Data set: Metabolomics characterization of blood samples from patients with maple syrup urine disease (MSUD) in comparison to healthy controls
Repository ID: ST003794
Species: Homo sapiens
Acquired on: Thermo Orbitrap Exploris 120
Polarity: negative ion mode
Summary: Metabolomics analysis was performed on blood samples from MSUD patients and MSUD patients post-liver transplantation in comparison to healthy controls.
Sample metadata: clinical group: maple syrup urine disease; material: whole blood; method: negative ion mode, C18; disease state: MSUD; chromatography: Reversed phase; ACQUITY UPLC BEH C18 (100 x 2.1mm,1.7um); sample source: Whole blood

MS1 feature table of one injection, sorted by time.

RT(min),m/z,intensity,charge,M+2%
2.17,788.5237,5.1e4,-,-
2.17,498.2628,4.7e4,-,-
2.18,353.2004,4.8e5,1,19
2.18,670.0378,4.7e5,1,-
2.18,656.0222,2.8e5,-,-
2.18,544.2682,1.3e5,-,-
2.18,347.2590,1.1e5,-,-
2.18,365.2697,7.8e4,-,-
2.18,679.0240,4.7e4,-,-
2.18,425.1097,3.2e5,1,-
2.18,515.1890,1.4e5,-,-
2.18,291.2002,1.3e5,-,-
2.18,183.0125,1.2e5,-,-
2.18,695.4132,1.1e5,1,-
2.18,673.0122,1.0e5,-,-
2.18,321.2437,9.4e4,-,-
2.18,673.4814,8.7e4,-,-
2.18,81.2964,8.6e4,-,-
2.18,659.3423,7.3e4,-,-
2.18,117.0206,6.1e4,-,-
2.18,595.2892,5.9e4,-,-
2.18,637.3603,5.3e4,-,-
2.18,177.0383,5.0e4,-,-
2.18,289.9456,4.6e4,-,-
2.18,415.1891,4.3e4,-,-
2.19,407.1875,3.5e5,1,-
2.19,709.4291,1.3e5,-,-
2.19,636.2378,1.1e5,-,-
2.19,669.4595,9.8e4,-,-
2.19,673.3579,9.7e4,-,-
2.19,423.1614,8.3e4,-,-
2.19,567.2819,8.1e4,-,-
2.19,501.1466,7.3e4,-,-
2.19,705.1936,6.8e4,-,-
2.19,376.2259,6.8e4,-,-
2.19,555.4420,5.8e4,-,-
2.19,479.1177,5.4e4,-,-
2.19,483.3692,5.2e4,-,-
2.19,383.1431,5.2e4,-,-
2.19,489.1906,4.6e4,-,-
2.19,426.1359,4.4e4,-,-
2.19,410.1619,3.8e5,-,-
2.19,763.5114,3.4e5,-,-
2.19,337.1845,1.6e5,1,-
2.19,118.0365,1.2e5,-,-
2.19,502.1439,9.6e4,-,-
2.19,457.2363,8.4e4,-,-
2.19,446.2332,8.1e4,-,-
2.19,429.2050,7.9e4,-,-
2.19,388.1801,7.2e4,-,-
2.19,651.3758,6.8e4,-,-
2.19,749.5318,5.8e4,-,-
2.19,117.0557,5.1e4,-,-
2.19,782.4979,2.6e5,-,-
2.19,657.4593,9.3e4,-,-
2.19,431.2088,7.9e4,-,-
2.19,452.2860,6.0e4,-,-
2.19,804.6115,5.2e4,-,-
2.19,90.0277,4.2e4,-,-
2.20,397.2266,2.9e5,1,-
2.20,669.2966,1.0e5,1,-
2.20,405.2679,9.5e4,-,-
2.20,740.5236,8.2e4,-,-
2.20,804.3995,8.1e4,-,-
2.20,439.2732,6.3e4,-,-
2.20,173.1183,5.1e4,-,-
2.20,580.3394,1.8e5,1,-
2.20,411.1653,9.2e4,-,-
2.20,699.5167,6.7e4,-,-
2.20,378.1568,4.3e4,-,-
2.21,323.1900,1.5e5,-,-
2.21,441.2528,1.4e5,-,-
2.21,367.2855,8.8e4,-,-
2.21,205.1597,8.3e4,-,-
2.21,329.2698,6.4e4,-,-
2.21,777.5529,5.1e4,-,-
2.21,397.3323,5.1e4,-,-
2.21,625.5165,4.3e4,-,-
2.21,225.1860,3.4e5,1,-
2.21,524.2785,2.6e5,1,-
2.21,677.1582,8.0e4,-,-
2.21,433.2362,6.6e4,-,-
2.21,828.6122,5.3e4,-,-
2.21,248.5816,4.4e4,-,-
2.21,925.4548,4.0e4,-,-
2.21,187.1340,4.0e4,-,-
2.22,660.1679,3.3e5,-,-
2.22,632.1729,2.9e5,1,-
2.22,438.2701,2.5e5,-,-
2.22,696.1653,1.5e5,1,-
2.22,311.2593,9.5e4,-,-
2.22,371.3167,8.0e4,-,-
2.22,429.3334,7.6e4,-,-
2.22,485.2792,7.5e4,-,-
2.22,626.3463,7.2e4,-,-
2.22,355.2854,7.0e4,-,-
2.22,894.6229,6.2e4,-,-
2.22,682.1495,4.6e4,-,-
2.22,644.1933,4.3e4,-,-
2.22,75.0211,4.1e4,-,-
